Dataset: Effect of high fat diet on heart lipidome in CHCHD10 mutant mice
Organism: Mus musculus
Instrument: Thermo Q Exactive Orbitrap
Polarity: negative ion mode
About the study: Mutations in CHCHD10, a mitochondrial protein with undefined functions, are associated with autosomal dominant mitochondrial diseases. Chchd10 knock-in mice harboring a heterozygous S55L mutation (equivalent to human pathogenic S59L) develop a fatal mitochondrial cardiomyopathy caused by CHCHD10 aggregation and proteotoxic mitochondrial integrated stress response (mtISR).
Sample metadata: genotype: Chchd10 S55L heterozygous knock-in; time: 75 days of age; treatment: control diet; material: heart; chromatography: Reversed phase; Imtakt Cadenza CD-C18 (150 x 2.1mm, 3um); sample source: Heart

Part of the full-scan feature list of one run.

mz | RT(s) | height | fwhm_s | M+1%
601.8958 | 1218 | 7.4e4 | 12 | -
898.5809 | 1218 | 6.9e4 | 28 | -
600.8972 | 1218 | 6.4e4 | 32 | -
970.6090 | 1218 | 5.8e4 | 14 | -
1277.7209 | 1218 | 5.3e4 | 12 | 92
969.5881 | 1218 | 4.9e4 | 26 | -
1573.1976 | 1218 | 4.6e4 | 5 | -
834.6364 | 1219 | 3.0e5 | 7 | -
852.6567 | 1219 | 2.7e5 | 11 | 59
757.6177 | 1219 | 2.5e5 | 9 | 48
807.6165 | 1219 | 2.3e5 | 8 | 44
906.5473 | 1219 | 2.0e5 | 12 | 51
869.6828 | 1219 | 1.8e5 | 8 | 44
736.5671 | 1219 | 1.3e5 | 8 | 47
842.6284 | 1219 | 1.2e5 | 16 | -
635.8819 | 1219 | 1.2e5 | 13 | 64
1543.2224 | 1219 | 1.1e5 | 15 | 90
265.1481 | 1219 | 1.0e5 | 25 | -
854.5332 | 1219 | 7.7e4 | 13 | -
947.6042 | 1219 | 6.7e4 | 6 | 55
900.5298 | 1219 | 6.1e4 | 9 | -
923.5364 | 1219 | 5.7e4 | 13 | 55
1021.6118 | 1219 | 5.6e4 | 8 | -
603.8929 | 1219 | 5.4e4 | 32 | -
618.8874 | 1219 | 5.1e4 | 25 | -
231.9317 | 1220 | 3.1e5 | 123 | -
835.6373 | 1220 | 2.6e5 | 7 | -
833.5701 | 1220 | 1.3e5 | 13 | 33
633.8855 | 1220 | 1.2e5 | 25 | -
473.2829 | 1220 | 9.3e4 | 54 | -
624.5331 | 1220 | 6.3e4 | 15 | -
313.1649 | 1220 | 4.8e4 | 25 | -
873.6421 | 1222 | 3.5e5 | 16 | 27
826.6426 | 1222 | 3.0e5 | 14 | 63
855.5483 | 1222 | 2.8e5 | 12 | 44
632.8861 | 1222 | 1.1e5 | 15 | -
716.5605 | 1222 | 8.2e4 | 12 | -
1551.2279 | 1222 | 5.4e4 | 8 | 149
940.6267 | 1222 | 5.1e4 | 18 | -
974.5329 | 1222 | 5.0e4 | 7 | -
681.5321 | 1222 | 5.0e4 | 33 | -
886.5531 | 1222 | 4.9e4 | 23 | -
604.8904 | 1222 | 4.6e4 | 12 | -
1548.1318 | 1222 | 4.3e4 | 8 | -
1550.1493 | 1223 | 1.1e5 | 7 | 87
960.6701 | 1223 | 5.8e4 | 9 | -
740.5612 | 1224 | 2.4e5 | 11 | 44
894.6623 | 1224 | 1.4e5 | 12 | 42
1558.1662 | 1224 | 1.2e5 | 11 | 109
1582.1558 | 1224 | 9.0e4 | 8 | 96
1574.1479 | 1224 | 7.4e4 | 8 | 60
932.5405 | 1224 | 6.3e4 | 11 | 49
1236.7528 | 1224 | 5.5e4 | 19 | -
1277.8475 | 1224 | 5.2e4 | 12 | 82
973.6181 | 1224 | 4.5e4 | 12 | 65
1573.1360 | 1224 | 4.2e4 | 5 | -
870.5641 | 1225 | 5.5e5 | 11 | 57
863.5543 | 1225 | 4.3e5 | 12 | 48
841.5720 | 1225 | 2.1e5 | 11 | -
887.5552 | 1225 | 1.8e5 | 13 | 56
783.6332 | 1225 | 1.5e5 | 9 | 65
938.5506 | 1225 | 1.1e5 | 12 | 66
860.5988 | 1225 | 1.0e5 | 7 | 76
1569.2344 | 1225 | 5.8e4 | 12 | 140
965.5102 | 1225 | 5.2e4 | 21 | -
914.5520 | 1226 | 2.6e5 | 11 | 56
979.6368 | 1226 | 1.7e5 | 13 | 47
1577.2404 | 1226 | 9.6e4 | 8 | 136
862.5367 | 1226 | 9.3e4 | 6 | -
908.5320 | 1226 | 8.8e4 | 11 | 47
820.5517 | 1226 | 8.0e4 | 15 | -
1567.1913 | 1226 | 6.5e4 | 8 | -
930.5265 | 1226 | 4.7e4 | 7 | -
1047.6244 | 1226 | 4.4e4 | 11 | -
955.5415 | 1226 | 4.2e4 | 8 | -
982.5398 | 1227 | 8.8e4 | 12 | 59
904.5229 | 1227 | 5.1e4 | 12 | -
817.5807 | 1227 | 4.6e4 | 4 | -
868.6450 | 1229 | 3.3e5 | 9 | 51
931.5425 | 1229 | 8.8e4 | 13 | -
919.6306 | 1229 | 8.0e4 | 13 | 61
978.6436 | 1229 | 7.2e4 | 7 | -
966.5129 | 1229 | 4.9e4 | 13 | -
678.5299 | 1230 | 4.8e5 | 9 | 41
934.6562 | 1230 | 1.1e5 | 9 | 52
774.5828 | 1230 | 1.0e5 | 9 | 45
1235.7485 | 1230 | 8.1e4 | 20 | -
751.6209 | 1230 | 7.8e4 | 7 | -
689.4026 | 1230 | 6.7e4 | 8 | -
709.4592 | 1230 | 5.7e4 | 8 | 42
564.5349 | 1231 | 2.5e5 | 9 | 38
235.9260 | 1231 | 6.3e4 | 107 | -
699.4307 | 1231 | 4.8e4 | 5 | -
379.1563 | 1231 | 4.3e4 | 19 | -
724.5204 | 1232 | 1.5e5 | 9 | 51
956.5593 | 1232 | 4.7e4 | 12 | 84
691.3993 | 1232 | 4.6e4 | 7 | -
888.5758 | 1233 | 2.3e5 | 9 | 77
905.5665 | 1233 | 1.1e5 | 8 | 44
1033.7174 | 1233 | 7.0e4 | 7 | -
